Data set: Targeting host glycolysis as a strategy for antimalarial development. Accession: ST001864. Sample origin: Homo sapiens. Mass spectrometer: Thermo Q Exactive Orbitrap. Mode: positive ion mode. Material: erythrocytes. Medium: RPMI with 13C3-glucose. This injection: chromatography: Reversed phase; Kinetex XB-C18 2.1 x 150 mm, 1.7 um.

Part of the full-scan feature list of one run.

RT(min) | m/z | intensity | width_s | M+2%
1.77 | 236.992 | 2.3e5 | 5 | -
1.77 | 275.009 | 1.8e5 | 4 | -
1.77 | 122.060 | 1.7e5 | 3 | -
1.77 | 255.989 | 1.3e5 | 7 | -
1.77 | 139.021 | 1.1e5 | 9 | -
1.77 | 195.102 | 6.3e4 | 4 | -
1.78 | 311.996 | 3.2e5 | 8 | -
1.78 | 165.938 | 2.8e5 | 9 | -
1.78 | 189.956 | 1.9e5 | 5 | -
1.78 | 350.102 | 1.7e5 | 16 | -
1.78 | 239.128 | 1.6e5 | 4 | -
1.78 | 166.946 | 1.5e5 | 8 | -
1.78 | 222.113 | 1.4e5 | 11 | -
1.78 | 139.076 | 1.4e5 | 4 | -
1.78 | 224.973 | 7.6e4 | 6 | -
1.78 | 234.986 | 7.6e4 | 5 | -
1.78 | 177.992 | 6.6e4 | 5 | -
1.78 | 134.920 | 6.6e4 | 4 | -
1.78 | 287.162 | 5.2e4 | 8 | -
1.78 | 227.201 | 5.1e4 | 8 | -
1.79 | 241.155 | 2.6e5 | 10 | -
1.79 | 85.065 | 2.0e5 | 5 | -
1.79 | 285.014 | 1.1e5 | 7 | -
1.79 | 117.070 | 6.3e4 | 11 | -
1.79 | 193.930 | 4.1e4 | 7 | -
1.80 | 98.513 | 3.5e5 | 7 | -
1.80 | 110.020 | 1.1e5 | 5 | -
1.80 | 154.086 | 5.1e4 | 5 | -
1.81 | 83.086 | 1.6e5 | 4 | -
1.81 | 278.081 | 5.9e4 | 9 | -
1.82 | 363.253 | 9.9e4 | 7 | -
1.83 | 122.060 | 2.2e5 | 8 | -
1.83 | 149.941 | 9.2e4 | 4 | -
1.83 | 227.983 | 5.4e4 | 3 | -
1.84 | 79.047 | 1.6e5 | 9 | -
1.84 | 223.968 | 1.0e5 | 18 | -
1.84 | 196.953 | 1.0e5 | 14 | -
1.84 | 185.092 | 5.8e4 | 15 | -
1.84 | 266.233 | 5.7e4 | 9 | -
1.84 | 200.952 | 5.3e4 | 5 | -
1.85 | 109.001 | 1.3e5 | 8 | -
1.85 | 174.957 | 9.9e4 | 6 | -
1.85 | 129.952 | 9.7e4 | 16 | -
1.85 | 139.039 | 9.1e4 | 8 | -
1.85 | 189.127 | 3.9e4 | 4 | -
1.86 | 197.945 | 1.6e5 | 16 | -
1.86 | 225.939 | 9.5e4 | 9 | -
1.86 | 74.062 | 9.2e4 | 10 | -
1.86 | 172.956 | 8.9e4 | 11 | -
1.86 | 166.070 | 7.5e4 | 3 | -
1.86 | 224.947 | 5.1e4 | 5 | -
1.87 | 108.001 | 1.7e5 | 3 | -
1.87 | 237.960 | 1.6e5 | 9 | -
1.87 | 209.965 | 1.4e5 | 22 | -
1.87 | 109.522 | 1.1e5 | 6 | -
1.87 | 146.044 | 5.3e4 | 11 | -
1.89 | 120.528 | 1.9e5 | 11 | -
1.89 | 85.049 | 1.4e5 | 13 | -
1.89 | 154.947 | 4.6e4 | 4 | -
1.90 | 169.159 | 4.7e4 | 5 | -
1.91 | 126.494 | 8.0e4 | 3 | -
1.92 | 470.144 | 1.1e5 | 15 | -
1.93 | 150.063 | 6.0e4 | 7 | -
1.93 | 269.968 | 5.3e4 | 11 | -
1.93 | 171.113 | 4.9e4 | 7 | -
1.93 | 302.960 | 4.8e4 | 5 | -
1.93 | 164.079 | 4.7e4 | 7 | -
1.94 | 332.562 | 1.8e5 | 10 | -
1.94 | 124.076 | 9.2e4 | 18 | -
1.94 | 149.941 | 8.8e4 | 9 | -
1.94 | 196.949 | 7.4e4 | 6 | -
1.95 | 349.054 | 1.2e5 | 6 | -
1.95 | 153.066 | 9.3e4 | 5 | -
1.95 | 131.930 | 7.4e4 | 22 | -
1.95 | 131.086 | 4.8e4 | 12 | -
1.95 | 116.002 | 4.4e4 | 6 | -
1.96 | 340.871 | 1.2e5 | 8 | -
1.96 | 126.972 | 9.2e4 | 10 | -
1.96 | 195.065 | 8.4e4 | 8 | -
1.97 | 253.991 | 2.0e5 | 19 | -
1.97 | 221.948 | 1.5e5 | 15 | -
1.97 | 91.505 | 1.3e5 | 13 | -
1.97 | 370.052 | 9.9e4 | 6 | -
1.97 | 177.065 | 9.4e4 | 12 | -
1.97 | 664.116 | 8.5e4 | 4 | -
1.97 | 137.071 | 7.2e4 | 14 | -
1.97 | 155.070 | 6.7e4 | 6 | -
1.97 | 154.086 | 4.4e4 | 6 | -
1.98 | 251.070 | 3.6e5 | 15 | -
1.98 | 173.078 | 1.5e5 | 31 | -
1.98 | 215.126 | 1.1e5 | 13 | -
1.98 | 133.065 | 7.5e4 | 10 | -
1.98 | 182.942 | 6.5e4 | 6 | -
1.98 | 145.930 | 6.2e4 | 11 | -
1.99 | 232.980 | 1.3e5 | 22 | -
1.99 | 76.999 | 1.2e5 | 10 | -
1.99 | 108.001 | 1.1e5 | 7 | -
1.99 | 272.191 | 9.9e4 | 9 | -
1.99 | 373.098 | 9.3e4 | 8 | -
1.99 | 126.103 | 9.3e4 | 8 | -
2.00 | 261.110 | 1.1e5 | 21 | -
2.01 | 122.060 | 2.5e5 | 7 | -
2.02 | 301.141 | 2.5e5 | 10 | -
2.02 | 175.108 | 7.1e4 | 6 | -
2.03 | 349.074 | 3.7e5 | 23 | -
2.03 | 119.082 | 1.3e5 | 27 | -
2.03 | 132.115 | 1.2e5 | 8 | -
2.03 | 377.263 | 9.4e4 | 19 | -
2.03 | 143.034 | 8.9e4 | 19 | -
2.03 | 128.933 | 4.0e4 | 5 | -
2.04 | 157.170 | 1.1e5 | 6 | -
2.04 | 192.160 | 1.0e5 | 20 | -
2.04 | 148.039 | 8.9e4 | 10 | -
2.04 | 227.201 | 8.5e4 | 9 | -
2.05 | 108.001 | 1.2e5 | 7 | -
2.05 | 165.091 | 9.1e4 | 6 | -
2.05 | 161.060 | 8.3e4 | 20 | -
2.05 | 144.081 | 6.9e4 | 8 | -
2.07 | 122.060 | 2.2e5 | 3 | -
2.07 | 129.952 | 7.5e4 | 11 | -
2.08 | 322.107 | 9.0e4 | 8 | -
2.08 | 340.871 | 8.5e4 | 4 | -
2.08 | 151.076 | 8.2e4 | 25 | -
2.08 | 177.128 | 7.7e4 | 25 | -
2.08 | 138.066 | 7.0e4 | 11 | -
2.08 | 143.070 | 6.8e4 | 9 | -
2.09 | 179.048 | 1.0e5 | 10 | -
2.09 | 146.118 | 7.8e4 | 6 | -
2.10 | 215.912 | 9.2e4 | 5 | -
2.10 | 173.081 | 8.6e4 | 4 | -
2.10 | 150.063 | 7.1e4 | 8 | -
2.10 | 153.055 | 6.7e4 | 6 | -
2.11 | 98.513 | 3.8e5 | 9 | -
2.11 | 91.028 | 9.9e4 | 6 | -
2.11 | 419.315 | 9.8e4 | 30 | -
2.11 | 120.024 | 9.0e4 | 58 | -
2.12 | 171.149 | 1.1e5 | 20 | -
2.12 | 167.070 | 9.0e4 | 5 | -
2.12 | 195.138 | 7.9e4 | 5 | -
2.13 | 221.154 | 8.3e4 | 5 | -
2.13 | 101.051 | 8.3e4 | 12 | -
2.13 | 139.087 | 7.8e4 | 11 | -
2.13 | 101.509 | 6.8e4 | 8 | -
2.14 | 100.015 | 3.9e5 | 3 | -
2.14 | 72.938 | 1.2e5 | 15 | -
2.14 | 170.097 | 1.1e5 | 21 | -
2.14 | 100.113 | 7.1e4 | 9 | -
2.14 | 156.102 | 6.9e4 | 26 | -
2.16 | 122.060 | 2.3e5 | 14 | -
2.16 | 119.004 | 1.1e5 | 20 | -
2.16 | 129.055 | 7.6e4 | 11 | -
2.17 | 183.138 | 9.5e4 | 19 | -
2.17 | 99.092 | 8.4e4 | 13 | -
2.17 | 108.045 | 8.2e4 | 19 | -
2.17 | 154.942 | 7.2e4 | 15 | -
2.17 | 179.017 | 6.9e4 | 7 | -
2.17 | 169.089 | 6.0e4 | 4 | -
2.18 | 87.526 | 1.4e5 | 12 | -
2.18 | 133.065 | 1.1e5 | 17 | -
2.18 | 101.108 | 1.1e5 | 17 | -
2.18 | 88.113 | 1.1e5 | 11 | -
2.18 | 73.029 | 8.6e4 | 19 | -
2.18 | 81.046 | 8.3e4 | 14 | -
2.18 | 108.001 | 7.7e4 | 4 | -
2.18 | 183.175 | 6.8e4 | 8 | -
2.18 | 116.547 | 6.5e4 | 4 | -
2.18 | 166.070 | 6.4e4 | 5 | -
2.19 | 171.102 | 9.0e4 | 13 | -
2.19 | 181.988 | 7.2e4 | 4 | -
2.20 | 274.092 | 3.8e5 | 26 | -
2.20 | 164.071 | 7.0e4 | 15 | -
2.20 | 193.144 | 6.4e4 | 10 | -
2.20 | 175.148 | 5.9e4 | 8 | -
2.21 | 363.253 | 7.6e4 | 17 | -
2.21 | 149.117 | 7.3e4 | 7 | -
2.23 | 154.086 | 8.2e4 | 16 | -
2.23 | 146.044 | 8.2e4 | 11 | -
2.23 | 171.113 | 6.6e4 | 8 | -
2.24 | 189.128 | 9.6e4 | 5 | -
2.24 | 143.070 | 7.1e4 | 8 | -
2.24 | 79.055 | 6.0e4 | 5 | -
2.25 | 79.030 | 3.7e5 | 11 | -
2.25 | 151.076 | 9.4e4 | 10 | -
2.25 | 167.070 | 7.9e4 | 9 | -
2.26 | 245.079 | 8.3e4 | 8 | -
2.27 | 241.216 | 7.0e4 | 5 | -
2.27 | 102.128 | 6.8e4 | 7 | -
2.28 | 115.039 | 8.3e4 | 6 | -
2.28 | 110.105 | 7.2e4 | 4 | -
2.29 | 125.060 | 1.1e5 | 17 | -
2.29 | 519.139 | 7.8e4 | 5 | -
2.29 | 185.117 | 7.7e4 | 12 | -
2.29 | 127.123 | 6.3e4 | 3 | -
2.30 | 112.040 | 9.2e4 | 24 | -
2.30 | 419.315 | 7.6e4 | 6 | -
2.31 | 195.065 | 9.1e4 | 14 | -
2.32 | 91.505 | 1.7e5 | 17 | -
2.32 | 187.960 | 1.1e5 | 36 | -
2.33 | 144.982 | 1.4e5 | 20 | -
2.34 | 201.008 | 3.8e5 | 19 | -
2.34 | 145.955 | 3.6e5 | 14 | -
2.34 | 98.962 | 3.6e5 | 15 | -
2.34 | 154.967 | 3.4e5 | 14 | -
2.34 | 89.941 | 2.9e5 | 15 | -
2.34 | 255.376 | 2.8e5 | 7 | -
2.34 | 136.953 | 2.4e5 | 10 | -
2.34 | 88.005 | 1.7e5 | 17 | -
2.34 | 114.957 | 1.7e5 | 15 | -
2.34 | 203.931 | 1.4e5 | 10 | -
2.34 | 252.873 | 1.4e5 | 8 | -
2.34 | 205.928 | 1.3e5 | 14 | -
2.34 | 153.959 | 1.3e5 | 8 | -
2.34 | 146.935 | 1.3e5 | 10 | -
2.34 | 177.949 | 1.2e5 | 13 | -
2.34 | 149.961 | 1.2e5 | 17 | -
2.34 | 270.887 | 1.1e5 | 8 | -
2.34 | 87.005 | 1.1e5 | 27 | -
2.34 | 213.923 | 1.1e5 | 21 | -
2.34 | 105.935 | 1.1e5 | 17 | -
2.34 | 278.872 | 1.0e5 | 5 | -
2.34 | 166.070 | 7.9e4 | 7 | -
2.35 | 163.965 | 3.8e5 | 15 | -
2.35 | 118.968 | 3.8e5 | 15 | -
2.35 | 140.996 | 3.7e5 | 15 | -
2.35 | 117.935 | 2.8e5 | 21 | -
2.35 | 162.949 | 2.8e5 | 11 | -
2.35 | 181.951 | 2.3e5 | 15 | -
2.35 | 98.014 | 2.0e5 | 25 | -
2.35 | 246.371 | 1.7e5 | 4 | -
2.35 | 119.951 | 1.6e5 | 10 | -
2.35 | 142.991 | 1.6e5 | 14 | -
2.35 | 273.893 | 1.5e5 | 10 | -
2.35 | 157.974 | 1.3e5 | 12 | -
2.35 | 293.855 | 1.2e5 | 10 | -
2.35 | 332.839 | 1.2e5 | 12 | -
2.35 | 185.984 | 1.2e5 | 24 | -
2.35 | 190.988 | 1.2e5 | 14 | -
2.35 | 178.991 | 1.1e5 | 14 | -
2.35 | 180.915 | 1.1e5 | 3 | -
2.35 | 174.977 | 1.1e5 | 17 | -
2.35 | 276.873 | 1.1e5 | 4 | -
2.35 | 133.950 | 1.1e5 | 7 | -
2.35 | 262.858 | 9.9e4 | 5 | -
2.35 | 100.957 | 9.2e4 | 12 | -
2.35 | 271.894 | 9.1e4 | 9 | -
2.35 | 123.946 | 8.3e4 | 4 | -
2.35 | 157.170 | 7.1e4 | 8 | -
2.36 | 133.975 | 2.9e5 | 20 | -
2.36 | 174.957 | 2.5e5 | 8 | -
2.36 | 266.883 | 1.2e5 | 6 | -
2.37 | 355.855 | 3.6e5 | 14 | -
2.37 | 110.021 | 3.6e5 | 15 | -
2.37 | 112.967 | 3.3e5 | 16 | -
2.37 | 340.871 | 3.0e5 | 10 | -
2.37 | 196.957 | 2.5e5 | 12 | -
2.37 | 172.957 | 2.4e5 | 8 | -
2.37 | 195.994 | 2.3e5 | 15 | -
2.37 | 149.956 | 2.3e5 | 12 | -
2.37 | 165.983 | 2.2e5 | 14 | -
2.37 | 227.983 | 2.0e5 | 9 | -
2.37 | 202.988 | 2.0e5 | 33 | -
2.37 | 111.985 | 2.0e5 | 20 | -
2.37 | 122.060 | 1.9e5 | 5 | -
2.37 | 117.006 | 1.9e5 | 10 | -
2.37 | 181.988 | 1.6e5 | 15 | -
2.37 | 114.965 | 1.4e5 | 14 | -
2.37 | 276.897 | 1.3e5 | 12 | -
2.37 | 112.956 | 1.3e5 | 25 | -
2.37 | 108.001 | 1.3e5 | 13 | -
2.37 | 232.981 | 1.2e5 | 12 | -
2.37 | 317.900 | 1.1e5 | 10 | -
2.37 | 119.004 | 1.1e5 | 10 | -
2.37 | 180.990 | 8.5e4 | 9 | -
2.39 | 89.508 | 3.6e5 | 15 | -
2.39 | 149.941 | 2.8e5 | 6 | -
2.39 | 155.975 | 2.6e5 | 14 | -
2.39 | 219.973 | 2.6e5 | 12 | -
2.39 | 131.930 | 2.3e5 | 9 | -
2.39 | 301.888 | 2.3e5 | 8 | -
2.39 | 223.989 | 2.2e5 | 12 | -
2.39 | 72.938 | 2.1e5 | 16 | -
2.39 | 118.006 | 2.1e5 | 12 | -
2.39 | 128.971 | 2.1e5 | 21 | -
2.39 | 108.959 | 1.7e5 | 17 | -
2.39 | 179.972 | 1.7e5 | 15 | -
2.39 | 151.941 | 1.6e5 | 8 | -
2.39 | 198.957 | 1.5e5 | 12 | -
2.39 | 166.943 | 1.5e5 | 6 | -
2.39 | 237.960 | 1.5e5 | 14 | -
2.39 | 294.884 | 1.3e5 | 10 | -
2.39 | 111.522 | 1.2e5 | 8 | -
2.39 | 292.376 | 1.2e5 | 4 | -
2.39 | 135.970 | 1.2e5 | 19 | -
2.39 | 129.954 | 1.2e5 | 28 | -
2.39 | 188.979 | 1.2e5 | 14 | -
2.39 | 142.959 | 1.1e5 | 12 | -
2.39 | 246.977 | 1.0e5 | 12 | -
2.39 | 142.962 | 1.0e5 | 12 | -
2.39 | 223.969 | 1.0e5 | 9 | -
2.39 | 570.713 | 1.0e5 | 7 | -
2.39 | 144.966 | 9.7e4 | 9 | -
2.39 | 169.087 | 9.7e4 | 6 | -
2.39 | 373.098 | 9.6e4 | 28 | -
2.39 | 299.889 | 9.3e4 | 8 | -
2.39 | 239.975 | 7.4e4 | 6 | -
2.40 | 111.969 | 3.6e5 | 19 | -
2.40 | 126.956 | 3.5e5 | 23 | -
2.40 | 139.963 | 1.8e5 | 15 | -
2.40 | 133.930 | 1.6e5 | 6 | -
2.40 | 217.957 | 1.4e5 | 47 | -
2.40 | 231.916 | 1.3e5 | 8 | -
2.40 | 241.884 | 1.3e5 | 12 | -
2.40 | 145.930 | 1.2e5 | 27 | -
2.40 | 175.977 | 1.2e5 | 22 | -
2.40 | 129.979 | 1.1e5 | 16 | -
2.40 | 78.014 | 1.0e5 | 8 | -
2.40 | 120.965 | 1.0e5 | 12 | -
2.40 | 178.985 | 7.5e4 | 4 | -
2.40 | 129.055 | 6.7e4 | 13 | -
2.41 | 204.967 | 2.1e5 | 26 | -
2.41 | 327.861 | 1.5e5 | 13 | -
2.42 | 122.060 | 2.1e5 | 6 | -
2.42 | 236.939 | 1.7e5 | 47 | -
2.42 | 266.233 | 9.0e4 | 50 | -
2.43 | 100.015 | 2.9e5 | 19 | -
2.43 | 303.059 | 8.9e4 | 19 | -
2.44 | 159.965 | 2.7e5 | 25 | -
2.44 | 258.887 | 2.1e5 | 46 | -
2.44 | 169.159 | 8.3e4 | 5 | -
2.46 | 175.942 | 2.9e5 | 14 | -
2.47 | 79.009 | 9.4e4 | 23 | -
2.48 | 215.912 | 2.7e5 | 29 | -
2.48 | 101.509 | 1.6e5 | 19 | -
2.48 | 96.962 | 1.1e5 | 30 | -
2.48 | 308.082 | 1.1e5 | 24 | -
2.48 | 120.981 | 8.4e4 | 5 | -
2.48 | 102.128 | 7.9e4 | 5 | -
2.50 | 181.159 | 7.1e4 | 7 | -
2.51 | 217.003 | 2.4e5 | 32 | -
2.51 | 193.987 | 1.5e5 | 26 | -
2.51 | 219.054 | 1.4e5 | 44 | -
2.51 | 159.065 | 6.3e4 | 7 | -
2.53 | 234.019 | 1.8e5 | 28 | -
2.53 | 275.915 | 8.1e4 | 12 | -
2.54 | 156.102 | 6.8e4 | 10 | -
2.54 | 181.086 | 6.3e4 | 6 | -
2.54 | 145.069 | 6.2e4 | 6 | -
2.55 | 109.077 | 6.1e4 | 12 | -
2.56 | 101.108 | 7.5e4 | 24 | -
2.56 | 171.113 | 6.0e4 | 6 | -
2.57 | 183.175 | 7.1e4 | 4 | -
2.57 | 111.092 | 6.8e4 | 5 | -
2.57 | 131.113 | 6.7e4 | 20 | -
2.58 | 131.049 | 7.4e4 | 14 | -
2.58 | 111.522 | 6.4e4 | 5 | -
2.59 | 84.065 | 7.6e4 | 11 | -
2.59 | 203.912 | 7.1e4 | 6 | -
2.59 | 73.029 | 6.4e4 | 6 | -
2.60 | 91.028 | 1.3e5 | 44 | -
2.60 | 120.528 | 1.2e5 | 15 | -
2.60 | 77.071 | 7.6e4 | 15 | -
2.61 | 87.526 | 7.9e4 | 14 | -
2.61 | 174.977 | 6.4e4 | 6 | -
2.66 | 116.002 | 7.4e4 | 11 | -
2.66 | 129.054 | 6.3e4 | 10 | -
2.67 | 187.917 | 1.2e5 | 29 | -
2.67 | 100.113 | 6.5e4 | 26 | -
2.67 | 150.014 | 6.3e4 | 8 | -
2.68 | 145.069 | 7.1e4 | 4 | -
2.68 | 241.216 | 6.6e4 | 6 | -
2.68 | 143.118 | 6.4e4 | 8 | -
2.70 | 238.953 | 6.7e4 | 13 | -
2.71 | 122.020 | 6.4e4 | 25 | -
2.71 | 158.003 | 6.3e4 | 10 | -
2.72 | 109.077 | 6.3e4 | 7 | -
2.73 | 193.144 | 5.4e4 | 5 | -
2.74 | 137.071 | 6.0e4 | 16 | -
2.75 | 105.037 | 1.4e5 | 32 | -
2.75 | 293.855 | 8.9e4 | 7 | -
2.75 | 149.045 | 7.7e4 | 7 | -
2.75 | 120.981 | 7.3e4 | 12 | -
2.75 | 131.123 | 7.1e4 | 16 | -
2.75 | 223.169 | 6.3e4 | 7 | -
2.76 | 165.128 | 5.7e4 | 5 | -
2.77 | 118.006 | 7.2e4 | 4 | -
2.80 | 257.248 | 5.7e4 | 10 | -
2.80 | 171.113 | 5.4e4 | 4 | -
2.82 | 135.928 | 6.6e4 | 14 | -
2.84 | 430.888 | 5.3e4 | 7 | -
2.86 | 129.055 | 6.0e4 | 7 | -
2.87 | 284.961 | 5.8e4 | 5 | -
2.91 | 126.925 | 6.9e4 | 7 | -
2.92 | 234.957 | 5.8e4 | 5 | -
2.93 | 286.958 | 5.1e4 | 4 | -
